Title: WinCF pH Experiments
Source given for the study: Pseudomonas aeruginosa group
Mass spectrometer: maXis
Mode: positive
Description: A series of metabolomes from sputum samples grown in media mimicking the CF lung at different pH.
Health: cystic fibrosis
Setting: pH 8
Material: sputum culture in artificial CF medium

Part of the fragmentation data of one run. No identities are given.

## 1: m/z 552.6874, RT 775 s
(254.322 100) | (550.687 45) | (552.694 39) | (268.337 32) | (226.286 27) | (255.322 19) | (521.044 15) | (193.030 14) | (520.651 13) | (164.005 11) | (282.014 11) | (267.298 10) | (492.279 10) | (202.068 9) | (550.933 9) | (222.155 9) | (292.152 9) | (521.662 9) | (299.345 9) | (363.257 9) | (271.321 9) | (495.672 9) | (520.794 9) | (156.168 8) | (282.271 8) | (285.342 8) | (418.208 8) | (280.271 8)

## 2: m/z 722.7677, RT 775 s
(722.768 100) | (627.641 38) | (720.745 37) | (719.724 34) | (185.157 28) | (578.609 28) | (719.923 27) | (333.375 25) | (361.328 25) | (115.090 24) | (364.324 24) | (718.948 23) | (184.100 22) | (155.027 21) | (542.552 21) | (425.246 20) | (237.262 20) | (203.202 19) | (400.448 19) | (523.670 19) | (685.521 19) | (147.006 18) | (362.326 18) | (600.454 18) | (186.130 18) | (258.311 18) | (260.198 18) | (325.359 18)

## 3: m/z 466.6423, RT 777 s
(208.255 100) | (183.181 88) | (456.338 80) | (107.111 74) | (195.139 69) | (206.149 67) | (348.343 64) | (315.263 61) | (380.293 60) | (420.383 58) | (464.207 58) | (407.481 56) | (286.236 55) | (433.490 55) | (369.447 51) | (272.343 50) | (419.385 50) | (273.210 49) | (385.182 49) | (347.164 45) | (261.158 44)

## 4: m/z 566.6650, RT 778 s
(282.334 100) | (564.655 39) | (283.339 34) | (264.288 31) | (566.663 30) | (300.307 23) | (268.312 23) | (464.558 23) | (282.297 21) | (240.292 20) | (436.513 20) | (254.297 19) | (524.609 17) | (564.322 17) | (387.240 15) | (158.984 15) | (260.198 15) | (133.106 15) | (352.405 15) | (285.325 15) | (346.234 15) | (520.621 15) | (548.584 15) | (550.664 14) | (548.549 14) | (255.314 14) | (302.720 14) | (164.085 13)

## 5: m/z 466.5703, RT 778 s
(466.568 100) | (226.263 23) | (234.964 16) | (450.524 16) | (275.971 15) | (241.284 14) | (214.267 13) | (228.248 13) | (435.504 13) | (157.095 13) | (296.348 13) | (240.286 13) | (243.275 12) | (254.309 12) | (266.312 12) | (448.484 12) | (258.117 11) | (352.424 11) | (214.229 10) | (436.529 10) | (97.032 10) | (205.173 10) | (180.198 9) | (227.276 9) | (376.287 9) | (419.292 9) | (331.206 9) | (380.444 9)

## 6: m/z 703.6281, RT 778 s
(184.087 100) | (166.110 32) | (185.092 14) | (167.106 6) | (406.340 6) | (166.143 5) | (186.099 5) | (671.709 5) | (169.131 5) | (184.114 5) | (644.656 5) | (104.112 5) | (339.322 4) | (369.333 4) | (165.031 4) | (165.882 4) | (200.145 4) | (316.253 4) | (510.591 4) | (645.634 4) | (121.077 4) | (692.009 4) | (149.082 4) | (260.171 4) | (333.344 4) | (428.357 4) | (443.346 4) | (455.555 4)

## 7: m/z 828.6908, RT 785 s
(184.072 100) | (630.611 20) | (264.267 12) | (185.079 11) | (810.670 11) | (649.618 10) | (648.632 9) | (618.625 9) | (494.558 8) | (627.518 8) | (552.518 7) | (631.619 7) | (745.480 7) | (760.526 7) | (292.290 6) | (426.082 6) | (766.579 6) | (619.604 6) | (125.001 5) | (130.094 5) | (811.679 5) | (825.668 5) | (291.194 5) | (385.388 5) | (629.686 5) | (222.016 5) | (319.139 5) | (151.145 5)

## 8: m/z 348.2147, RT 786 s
(230.137 100) | (148.087 27) | (231.144 21) | (248.154 14) | (204.921 11) | (248.185 11) | (229.930 10) | (48.065 10) | (207.129 10) | (275.107 9) | (152.056 8) | (147.014 8) | (156.092 8) | (206.144 8) | (241.112 7) | (267.131 7) | (124.936 7) | (166.093 7) | (329.095 7) | (123.055 7) | (166.112 7) | (223.094 7) | (117.993 7) | (278.262 7) | (229.150 6) | (287.182 6) | (288.190 6) | (188.056 6)

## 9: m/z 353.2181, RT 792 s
(230.139 100) | (148.087 78) | (184.071 74) | (231.151 50) | (264.267 43) | (124.998 24) | (124.083 21) | (189.110 19) | (195.069 17) | (135.007 16) | (172.088 16) | (111.084 15) | (121.103 14) | (265.272 14) | (104.994 14) | (186.913 14) | (194.131 14) | (60.951 14) | (125.085 14) | (131.103 14) | (224.113 14) | (173.098 13) | (272.161 13) | (213.112 13) | (103.124 12) | (237.110 12) | (182.147 12) | (202.125 12)

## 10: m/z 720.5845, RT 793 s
(184.073 100) | (577.515 25) | (578.516 10) | (185.072 9) | (720.592 6) | (361.273 6) | (265.246 4) | (313.275 3) | (579.518 3) | (576.502 3) | (129.870 3) | (575.538 3) | (666.474 3) | (339.290 3) | (577.360 2) | (283.294 2) | (297.267 2) | (95.026 2) | (322.886 2) | (581.485 2) | (172.163 2) | (242.913 2) | (416.280 2) | (585.292 2) | (140.070 2) | (179.978 2) | (314.270 2)

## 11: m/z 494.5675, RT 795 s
(494.566 100) | (164.932 10) | (197.073 9) | (269.169 9) | (184.074 8) | (107.065 8) | (271.323 8) | (441.819 8) | (162.051 7) | (393.201 7) | (270.310 7) | (406.184 6) | (202.889 6) | (243.291 6) | (440.407 6) | (477.208 6) | (292.924 6) | (315.148 6) | (491.778 6) | (202.037 5) | (300.894 5) | (345.918 5) | (244.871 4) | (254.891 4) | (490.861 4) | (270.956 4) | (393.903 4) | (166.020 3)

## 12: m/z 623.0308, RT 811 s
(623.031 100) | (540.004 42) | (393.978 31) | (148.036 28) | (354.941 26) | (497.378 25) | (436.254 23) | (559.852 23) | (480.810 23) | (104.108 22) | (125.996 22) | (540.989 22) | (606.731 21) | (416.958 20) | (462.926 20) | (558.024 19) | (472.819 19) | (283.228 18) | (321.973 18) | (480.779 18) | (191.958 18) | (452.012 18) | (562.833 18) | (482.358 18) | (498.891 18) | (278.070 17) | (334.996 16) | (475.980 16)
